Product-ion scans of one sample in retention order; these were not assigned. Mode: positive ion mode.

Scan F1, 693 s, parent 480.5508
mz_values <- c(480.552)
intensity_values <- c(1000)

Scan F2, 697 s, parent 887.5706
mz_values <- c(887.571, 871.567, 870.560, 869.556, 822.637, 723.491, 611.278, 610.276, 609.271, 608.264, 597.485, 593.268, 592.264, 591.262, 560.244, 559.236, 550.253, 549.252, 548.253, 532.246, 531.239)
intensity_values <- c(329, 35, 88, 112, 21, 51, 50, 175, 613, 180, 23, 79, 394, 1000, 33, 67, 24, 82, 37, 22, 66)

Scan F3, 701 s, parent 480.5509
mz_values <- c(480.550, 478.538)
intensity_values <- c(1000, 46)

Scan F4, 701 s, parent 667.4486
mz_values <- c(667.445, 652.098, 651.774, 651.444)
intensity_values <- c(1000, 51, 43, 74)

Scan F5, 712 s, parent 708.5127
mz_values <- c(708.521, 665.463, 664.461, 663.454, 609.395, 608.398, 607.391, 607.309, 554.324, 553.333, 552.332, 551.330, 497.267, 496.270, 495.266, 440.209, 439.203)
intensity_values <- c(26, 80, 415, 826, 90, 447, 1000, 31, 22, 61, 322, 985, 26, 238, 761, 36, 146)

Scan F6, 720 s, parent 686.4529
mz_values <- c(686.452, 671.458, 671.118, 670.787, 621.418, 591.365, 510.325, 475.291, 452.287, 200.122, 99.084, 87.044)
intensity_values <- c(1000, 29, 51, 35, 25, 26, 27, 28, 28, 26, 26, 25)

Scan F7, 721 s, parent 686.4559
mz_values <- c(686.452, 683.440, 671.785, 671.446, 671.114, 670.779, 591.366, 539.345, 467.309, 452.790, 423.266, 394.258, 117.092)
intensity_values <- c(1000, 58, 28, 43, 49, 40, 31, 51, 34, 28, 30, 31, 28)

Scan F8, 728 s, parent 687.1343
mz_values <- c(687.136, 685.429, 616.500)
intensity_values <- c(1000, 64, 46)

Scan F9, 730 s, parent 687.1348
mz_values <- c(687.138, 685.519, 685.437, 617.502, 616.500, 615.496, 438.290, 389.254)
intensity_values <- c(1000, 60, 62, 69, 210, 92, 62, 81)

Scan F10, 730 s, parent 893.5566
mz_values <- c(893.558, 617.264, 616.262, 615.259, 614.250, 583.231, 541.247, 540.246, 539.243)
intensity_values <- c(408, 25, 119, 298, 37, 30, 77, 361, 1000)

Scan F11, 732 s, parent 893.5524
mz_values <- c(893.557, 617.266, 616.261, 615.257, 614.253, 583.235, 541.247, 540.245, 539.242, 538.234)
intensity_values <- c(464, 33, 111, 316, 34, 32, 74, 408, 1000, 26)

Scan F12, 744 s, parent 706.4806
mz_values <- c(706.478, 578.516, 577.525, 389.241, 380.250)
intensity_values <- c(1000, 132, 240, 83, 60)

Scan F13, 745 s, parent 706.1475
mz_values <- c(706.148, 578.522, 577.517, 576.511, 576.475, 438.288)
intensity_values <- c(1000, 170, 263, 120, 55, 52)

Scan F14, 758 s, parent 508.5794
mz_values <- c(508.581, 506.568, 492.546, 282.316, 256.269)
intensity_values <- c(1000, 36, 34, 22, 30)

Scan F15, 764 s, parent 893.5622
mz_values <- c(893.557, 617.257, 616.260, 615.257, 614.253, 584.235, 583.235, 541.250, 540.247, 539.242)
intensity_values <- c(830, 34, 170, 459, 32, 21, 80, 48, 344, 1000)

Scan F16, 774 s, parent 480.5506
mz_values <- c(480.551, 479.547)
intensity_values <- c(1000, 50)

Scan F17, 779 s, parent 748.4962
mz_values <- c(748.497, 746.481, 745.476, 745.162, 679.600, 678.604, 639.499, 625.533, 624.504, 623.503, 622.490, 621.485, 619.466, 618.458, 603.539, 601.515, 600.503, 599.503, 597.479, 596.473, 575.503, 491.250, 489.233, 485.261, 469.269, 468.255, 467.249, 465.240, 443.253, 325.212, 301.208, 263.234, 195.005, 170.979, 167.008, 148.998)
intensity_values <- c(415, 363, 1000, 39, 51, 95, 29, 36, 47, 108, 184, 435, 98, 47, 26, 50, 64, 197, 40, 27, 42, 41, 57, 45, 40, 55, 205, 53, 27, 67, 86, 31, 29, 69, 65, 935)

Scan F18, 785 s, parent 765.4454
mz_values <- c(765.447, 763.852, 763.482, 762.479, 637.476, 599.504, 596.479, 595.468, 579.531, 578.526, 577.519, 576.506, 575.491, 573.490, 489.234, 488.224, 487.220, 466.238, 465.239, 431.195, 325.215, 324.199, 323.199, 195.002, 183.038, 170.978, 101.072)
intensity_values <- c(1000, 24, 45, 15, 15, 24, 17, 41, 24, 21, 69, 26, 16, 26, 47, 32, 139, 24, 91, 19, 40, 25, 144, 92, 15, 49, 23)

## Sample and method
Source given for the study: food metagenome
Instrument: maXis
Preparation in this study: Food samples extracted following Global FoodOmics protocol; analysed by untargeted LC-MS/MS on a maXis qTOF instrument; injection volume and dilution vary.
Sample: method: dilution 1x; material: marigold
Project: GFOP - subsets - Qemistree
Tags: food, global foodomics
